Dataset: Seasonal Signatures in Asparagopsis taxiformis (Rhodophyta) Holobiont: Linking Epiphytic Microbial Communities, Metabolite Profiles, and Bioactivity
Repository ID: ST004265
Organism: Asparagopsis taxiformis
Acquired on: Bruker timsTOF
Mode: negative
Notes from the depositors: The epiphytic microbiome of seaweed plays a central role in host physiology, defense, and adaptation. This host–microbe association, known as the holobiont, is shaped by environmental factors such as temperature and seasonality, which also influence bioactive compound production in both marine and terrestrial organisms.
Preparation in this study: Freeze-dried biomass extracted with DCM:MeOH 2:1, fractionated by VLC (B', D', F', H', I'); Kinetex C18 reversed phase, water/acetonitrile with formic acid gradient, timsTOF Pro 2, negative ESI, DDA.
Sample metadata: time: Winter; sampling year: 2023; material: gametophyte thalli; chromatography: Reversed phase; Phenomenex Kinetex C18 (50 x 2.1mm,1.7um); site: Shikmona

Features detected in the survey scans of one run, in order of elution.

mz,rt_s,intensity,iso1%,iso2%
596.6053,419,3.6e3,-,-
316.8485,419,3.2e3,-,-
626.6541,419,3.0e3,-,-
608.6245,419,2.9e3,-,-
546.7267,419,2.8e3,-,-
570.7612,419,2.8e3,-,-
416.8810,419,2.1e3,-,-
470.7096,419,2.0e3,-,-
418.9177,419,2.0e3,-,-
572.7579,419,1.9e3,-,-
380.8805,419,1.8e3,-,-
568.7622,419,1.7e3,-,-
328.8317,419,1.6e3,-,-
472.8067,419,1.4e3,-,-
576.7146,419,1.3e3,-,-
217.8367,419,1.2e3,-,-
206.9502,421,4.5e3,-,-
305.2156,421,4.2e3,-,-
241.9475,421,2.9e3,-,-
704.5079,421,1.7e3,-,-
672.6446,421,1.6e3,-,-
378.8834,421,1.5e3,-,-
864.5148,421,1.3e3,-,-
340.9393,422,5.9e3,-,-
219.1031,422,4.9e3,-,-
344.9356,422,4.8e3,-,-
700.5135,422,2.9e3,-,-
702.5109,422,2.4e3,-,-
274.1812,422,2.3e3,-,-
552.7343,422,1.4e3,-,-
454.8167,423,4.0e3,-,-
780.5611,423,3.2e3,-,-
786.5547,423,2.7e3,-,-
480.6587,423,2.1e3,-,-
598.5592,423,2.0e3,-,-
642.5087,424,4.9e3,-,-
784.5567,424,4.6e3,-,-
718.4861,424,4.5e3,-,-
782.5591,424,4.5e3,-,-
514.7998,424,4.2e3,-,-
720.4837,424,4.2e3,-,-
512.8023,424,4.2e3,-,-
722.4822,424,3.2e3,-,-
716.4885,424,3.0e3,-,-
444.7694,424,2.7e3,-,-
638.5146,424,2.5e3,-,-
442.7712,424,2.3e3,-,-
388.7493,424,2.1e3,-,-
646.5047,424,1.9e3,-,-
724.4372,424,1.7e3,-,-
674.6539,424,1.7e3,-,-
550.7363,424,1.5e3,-,-
510.8039,424,1.5e3,-,-
640.5108,425,5.2e3,-,-
644.5067,425,3.9e3,-,-
804.3582,425,3.7e3,-,-
802.3608,425,3.4e3,-,-
806.3574,425,2.9e3,-,-
439.7597,425,2.8e3,-,-
656.6575,425,2.8e3,-,-
298.7573,425,2.6e3,-,-
100.9868,425,2.3e3,-,-
526.9794,425,2.0e3,-,-
390.7469,425,1.9e3,-,-
386.7553,425,1.7e3,-,-
517.6708,425,1.6e3,-,-
800.3624,425,1.6e3,-,-
556.7465,425,1.4e3,-,-
881.3483,427,7.4e3,-,-
599.5951,427,6.5e3,-,-
178.8444,427,6.1e3,-,-
883.3467,427,5.8e3,-,-
180.8421,427,5.7e3,-,-
879.3509,427,5.6e3,-,-
601.5934,427,5.5e3,-,-
877.3517,427,3.3e3,-,-
597.5974,427,3.2e3,-,-
899.3583,427,3.0e3,-,-
885.3446,427,2.9e3,-,-
603.5917,427,2.8e3,-,-
897.3606,427,2.6e3,-,-
676.6656,427,2.4e3,-,-
441.7573,427,2.4e3,-,-
678.6638,427,2.2e3,-,-
284.7360,427,1.8e3,-,-
118.9123,427,1.7e3,-,-
521.6677,427,1.7e3,-,-
120.9097,427,1.5e3,-,-
519.6689,428,2.5e3,-,-
442.7956,428,2.4e3,-,-
294.7622,428,2.4e3,-,-
570.5450,430,6.8e3,-,-
714.4314,430,6.2e3,-,-
348.7541,430,4.4e3,-,-
844.3526,430,4.1e3,-,-
350.7526,430,3.9e3,-,-
334.7982,430,3.9e3,-,-
332.7416,430,3.9e3,-,-
842.3558,430,3.8e3,-,-
330.7440,430,3.6e3,-,-
